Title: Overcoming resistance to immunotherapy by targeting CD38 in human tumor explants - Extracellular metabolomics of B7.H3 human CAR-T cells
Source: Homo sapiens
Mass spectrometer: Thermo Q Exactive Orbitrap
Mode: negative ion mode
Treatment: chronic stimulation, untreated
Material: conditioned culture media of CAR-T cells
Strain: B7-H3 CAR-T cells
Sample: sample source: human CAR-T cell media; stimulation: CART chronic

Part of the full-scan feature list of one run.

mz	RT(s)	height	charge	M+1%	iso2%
845.226	1061	2.7e6	2	62	-
895.705	1061	2.0e6	-	-	-
277.924	1061	1.8e6	-	-	-
873.715	1061	1.8e6	-	-	-
91.639	1061	1.7e6	-	-	-
91.637	1061	1.5e6	-	-	-
944.358	1061	1.4e6	-	-	-
909.036	1061	1.4e6	-	-	-
183.983	1061	1.2e6	-	-	-
73.978	1061	1.2e6	-	-	-
343.896	1061	1.2e6	-	-	-
76.200	1061	1.1e6	-	-	-
384.875	1061	1.1e6	-	-	-
354.892	1061	1.0e6	-	-	-
103.413	1061	9.6e5	-	-	-
103.411	1061	8.1e5	-	-	-
85.752	1061	7.4e5	-	-	-
82.085	1061	6.6e5	-	-	-
646.788	1061	6.0e5	-	-	-
85.751	1061	5.9e5	-	-	-
100.219	1061	5.5e5	-	-	-
97.526	1061	4.9e5	-	-	-
489.852	1061	4.6e5	-	-	-
97.524	1061	4.1e5	-	-	-
878.212	1062	2.5e6	-	-	-
683.776	1062	2.2e6	-	-	-
931.192	1062	2.1e6	-	-	-
296.918	1062	2.0e6	-	-	-
817.399	1062	1.9e6	-	-	-
601.805	1062	1.8e6	-	-	-
692.784	1062	1.6e6	-	-	-
548.827	1062	1.5e6	-	-	-
454.351	1062	1.2e6	-	-	-
984.176	1062	1.1e6	-	-	-
774.751	1062	1.1e6	-	-	-
76.198	1062	9.3e5	-	-	-
87.972	1062	6.0e5	-	-	-
87.974	1062	6.0e5	-	-	-
168.961	1062	5.5e5	-	-	-
378.903	1062	5.1e5	-	-	-
185.975	1062	4.4e5	-	-	-
442.864	1063	3.1e6	-	-	-
825.062	1063	2.7e6	-	-	-
866.721	1063	2.7e6	-	-	-
789.741	1063	2.5e6	3	74	-
228.919	1063	2.1e6	-	-	-
648.118	1063	1.8e6	-	-	-
732.427	1063	1.6e6	3	102	-
335.397	1063	1.3e6	-	-	-
387.878	1063	1.3e6	-	-	-
780.760	1063	1.2e6	-	-	-
315.401	1063	1.1e6	-	-	-
811.737	1063	1.0e6	-	-	-
228.947	1063	1.0e6	-	-	-
914.199	1063	9.5e5	-	-	-
315.902	1063	8.4e5	-	-	-
865.726	1063	7.3e5	-	-	-
979.679	1063	7.2e5	-	-	-
586.817	1063	6.4e5	-	-	-
84.990	1063	4.7e5	-	-	-
838.394	1065	2.2e6	-	-	-
134.973	1065	2.2e6	-	-	-
951.191	1065	2.0e6	2	84	-
271.937	1065	1.8e6	-	-	-
860.718	1065	1.8e6	-	-	-
400.840	1065	1.7e6	-	-	-
334.875	1065	1.7e6	-	-	-
825.396	1065	1.7e6	-	-	-
845.395	1065	9.9e5	-	-	-
376.887	1065	9.1e5	-	-	-
705.772	1065	8.9e5	-	-	-
82.087	1065	8.4e5	-	-	-
70.312	1065	8.3e5	-	-	-
830.737	1065	7.3e5	-	-	-
951.360	1065	7.2e5	3	235	-
139.994	1065	4.6e5	-	-	-
708.773	1065	4.5e5	-	-	-
792.743	1066	2.8e6	-	-	-
944.024	1066	2.6e6	-	-	-
754.419	1066	2.3e6	-	-	-
767.750	1066	2.2e6	-	-	-
294.920	1066	1.9e6	-	-	-
400.895	1066	1.8e6	-	-	-
334.912	1066	1.4e6	-	-	-
768.084	1066	1.4e6	-	-	-
931.359	1066	1.3e6	-	-	-
719.431	1066	1.3e6	-	-	-
782.078	1066	1.1e6	-	-	-
880.717	1066	9.8e5	-	-	-
70.313	1066	9.5e5	-	-	-
165.973	1066	9.0e5	-	-	-
752.760	1066	7.5e5	-	-	-
386.880	1066	5.1e5	-	-	-
228.839	1066	5.1e5	-	-	-
803.071	1067	2.1e6	3	99	-
813.736	1067	2.0e6	-	-	-
878.713	1067	1.9e6	-	-	-
896.039	1067	1.6e6	-	-	-
389.877	1067	1.5e6	-	-	-
979.345	1067	1.5e6	-	-	-
